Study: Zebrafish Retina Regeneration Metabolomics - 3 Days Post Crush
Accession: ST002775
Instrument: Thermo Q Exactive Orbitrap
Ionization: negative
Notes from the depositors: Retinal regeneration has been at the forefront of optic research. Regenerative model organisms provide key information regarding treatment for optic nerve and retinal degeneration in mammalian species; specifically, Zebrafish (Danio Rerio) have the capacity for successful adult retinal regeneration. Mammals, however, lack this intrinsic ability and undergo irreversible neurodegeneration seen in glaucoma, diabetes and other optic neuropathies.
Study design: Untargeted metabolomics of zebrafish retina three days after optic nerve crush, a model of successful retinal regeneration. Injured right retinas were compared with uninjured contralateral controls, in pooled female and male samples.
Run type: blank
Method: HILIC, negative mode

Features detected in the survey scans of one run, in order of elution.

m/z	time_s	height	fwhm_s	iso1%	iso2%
205.135	19	3.2e4	16	-	-
175.087	21	4.3e4	8	-	-
130.095	21	3.9e4	32	-	-
187.061	22	3.5e4	25	-	-
198.905	22	3.4e4	20	-	-
257.948	22	3.0e4	12	-	-
158.960	23	5.5e4	37	-	-
158.966	24	5.5e4	18	-	-
145.076	24	4.2e4	21	-	-
113.925	24	3.5e4	17	-	-
148.095	24	3.5e4	25	-	-
463.013	25	6.0e4	20	-	-
227.093	25	3.4e4	6	-	-
87.019	25	3.2e4	21	-	-
154.998	25	3.2e4	21	-	-
149.060	26	4.4e4	98	-	-
163.040	26	3.1e4	13	-	-
179.071	28	3.9e4	12	-	-
289.898	28	3.6e4	14	-	-
154.062	28	3.1e4	6	-	-
158.956	29	4.8e4	10	-	-
184.937	29	3.9e4	9	-	-
153.030	29	3.6e4	6	-	-
288.003	29	2.8e4	9	-	-
146.053	30	3.5e4	6	-	-
164.839	31	6.6e4	9	-	-
297.244	31	5.5e4	149	-	-
172.892	32	3.6e4	16	-	-
190.973	32	3.6e4	12	-	-
180.956	32	2.7e4	12	-	-
139.998	33	3.7e4	12	-	-
238.836	34	3.7e4	7	-	-
172.939	36	3.5e4	14	-	-
297.154	37	9.4e4	14	-	-
158.948	37	5.0e4	9	-	-
176.083	37	4.0e4	21	-	-
226.109	37	2.9e4	5	-	-
127.049	37	2.7e4	6	-	-
110.024	37	2.7e4	5	-	-
210.842	38	3.3e4	8	-	-
68.995	39	1.5e5	6	-	-
311.170	39	1.3e5	37	-	-
113.988	39	9.6e4	7	-	-
141.020	39	6.3e4	23	-	-
305.216	40	8.0e4	9	-	-
235.171	40	4.9e4	7	-	-
215.129	40	4.1e4	28	-	-
208.098	40	4.0e4	5	-	-
253.145	40	3.9e4	9	-	-
312.900	40	3.7e4	14	-	-
116.937	40	3.0e4	16	-	-
298.356	41	5.3e4	16	-	-
170.090	41	4.3e4	71	-	-
465.010	41	4.2e4	18	-	-
223.134	41	4.0e4	51	-	-
88.003	41	3.5e4	10	-	-
175.001	41	3.4e4	7	-	-
179.071	42	3.5e4	25	-	-
205.135	42	3.3e4	10	-	-
158.090	42	3.1e4	10	-	-
224.028	44	2.1e5	6	-	-
277.185	44	1.3e5	42	-	-
147.029	44	1.2e5	20	-	-
117.932	44	9.7e4	25	-	-
239.068	44	4.2e4	15	-	-
272.933	44	3.6e4	8	-	-
113.035	44	3.3e4	8	-	-
277.182	45	1.3e5	22	-	-
162.111	45	4.8e4	170	-	-
141.055	45	4.2e4	25	-	-
122.975	45	3.9e4	26	-	-
330.167	45	3.8e4	15	-	-
299.027	47	1.8e5	6	-	-
221.122	47	1.2e5	3	-	-
353.015	47	7.2e4	5	-	-
202.906	48	8.9e4	57	-	-
217.992	48	4.8e4	18	-	-
216.880	48	4.7e4	21	-	-
372.973	48	3.5e4	10	-	-
97.977	48	3.0e4	7	-	-
356.173	49	1.8e5	6	-	-
236.106	49	1.3e5	45	-	-
190.859	49	3.5e4	15	-	-
331.151	50	1.3e5	5	-	-
309.172	50	1.1e5	10	-	-
221.155	50	1.0e5	98	-	-
110.975	50	1.0e5	8	-	-
141.020	50	5.2e4	7	-	-
168.019	51	1.3e5	4	-	-
158.917	51	4.9e4	18	-	-
257.820	51	3.9e4	25	-	-
163.911	51	3.6e4	20	-	-
132.991	51	3.1e4	9	-	-
187.134	52	5.2e4	178	-	-
174.954	52	4.4e4	5	-	-
134.896	52	4.4e4	7	-	-
160.954	52	3.7e4	20	-	-
204.925	53	3.8e4	8	-	-
158.090	53	3.3e4	13	-	-
226.007	54	1.1e5	4	-	-
280.993	54	9.1e4	5	-	-
255.823	54	4.0e4	9	-	-
191.858	54	3.8e4	15	-	-
226.109	55	5.0e4	28	-	-
148.023	55	4.6e4	98	-	-
187.061	55	3.5e4	15	-	-
312.900	55	3.5e4	5	-	-
156.912	55	3.2e4	6	-	-
217.035	56	3.7e4	14	-	-
160.914	56	3.2e4	4	-	-
138.875	57	8.5e4	3	-	-
164.839	58	7.5e4	14	-	-
134.080	58	4.3e4	68	-	-
217.003	58	3.6e4	7	-	-
213.926	58	3.5e4	9	-	-
210.842	59	6.0e4	55	-	-
154.062	59	4.5e4	4	-	-
208.845	59	4.1e4	8	-	-
146.053	59	3.7e4	27	-	-
110.984	59	3.5e4	17	-	-
147.029	60	1.1e5	4	-	-
141.020	60	6.5e4	12	-	-
97.977	60	4.3e4	45	-	-
80.011	60	4.3e4	20	-	-
108.901	60	3.8e4	23	-	-
529.464	61	1.2e5	54	37	-
206.155	61	4.6e4	50	-	-
393.102	61	4.4e4	5	-	-
167.836	61	4.1e4	22	-	-
139.998	61	3.7e4	18	-	-
163.039	61	3.7e4	10	-	-
205.160	61	3.7e4	13	-	-
175.001	61	3.5e4	16	-	-
496.974	61	3.5e4	10	-	-
234.843	61	3.4e4	6	-	-
198.905	61	3.4e4	5	-	-
135.030	61	3.3e4	23	-	-
174.954	61	2.8e4	9	-	-
498.971	62	3.6e4	8	-	-
314.806	62	3.5e4	18	-	-
253.145	62	3.3e4	12	-	-
154.998	62	3.3e4	21	-	-
228.205	63	5.9e4	137	-	-
203.155	63	5.5e4	144	-	-
337.237	63	4.6e4	12	-	-
206.082	63	3.6e4	9	-	-
174.954	64	4.6e4	6	-	-
133.991	64	4.5e4	5	-	-
190.973	64	4.3e4	48	-	-
350.851	64	3.0e4	10	-	-
186.158	68	3.1e4	8	-	-
147.029	69	1.3e5	9	-	-
465.010	69	5.9e4	62	-	-
110.024	69	4.4e4	29	-	-
251.149	69	4.3e4	14	-	-
205.135	69	3.5e4	15	-	-
195.087	69	3.1e4	15	-	-
164.839	70	7.6e4	17	-	-
161.942	70	5.8e4	20	-	-
221.122	70	3.9e4	27	-	-
174.954	71	3.5e4	7	-	-
191.007	71	2.9e4	8	-	-
203.033	72	1.4e5	10	-	-
178.988	72	5.8e4	7	-	-
217.018	72	4.3e4	9	-	-
87.019	72	3.7e4	16	-	-
147.029	73	1.3e5	6	-	-
199.912	73	4.2e4	16	-	-
145.076	73	3.5e4	15	-	-
173.118	74	2.1e5	19	-	-
158.917	74	5.7e4	63	-	-
154.880	74	4.6e4	77	-	-
134.035	74	3.7e4	7	-	-
154.998	74	3.4e4	6	-	-
134.917	75	5.5e4	49	-	-
143.034	75	5.3e4	148	-	-
141.936	75	4.9e4	53	-	-
174.040	76	4.3e4	13	-	-
288.003	76	2.9e4	10	-	-
160.954	77	3.3e4	8	-	-
129.030	77	3.1e4	8	-	-
97.930	78	4.2e4	88	-	-
147.029	79	1.3e5	16	-	-
164.839	79	6.7e4	9	-	-
156.912	79	5.3e4	26	-	-
143.964	79	4.0e4	43	-	-
282.253	79	3.0e4	8	-	-
223.134	80	3.6e4	28	-	-
198.905	80	3.5e4	12	-	-
167.836	80	3.4e4	13	-	-
195.087	80	3.0e4	6	-	-
113.988	81	4.2e4	23	-	-
141.055	81	3.9e4	15	-	-
207.114	81	3.6e4	31	-	-
148.095	81	3.3e4	10	-	-
117.932	82	8.7e4	10	-	-
113.019	82	5.3e4	7	-	-
239.068	82	5.2e4	41	-	-
176.083	82	4.8e4	64	-	-
175.087	82	4.1e4	49	-	-
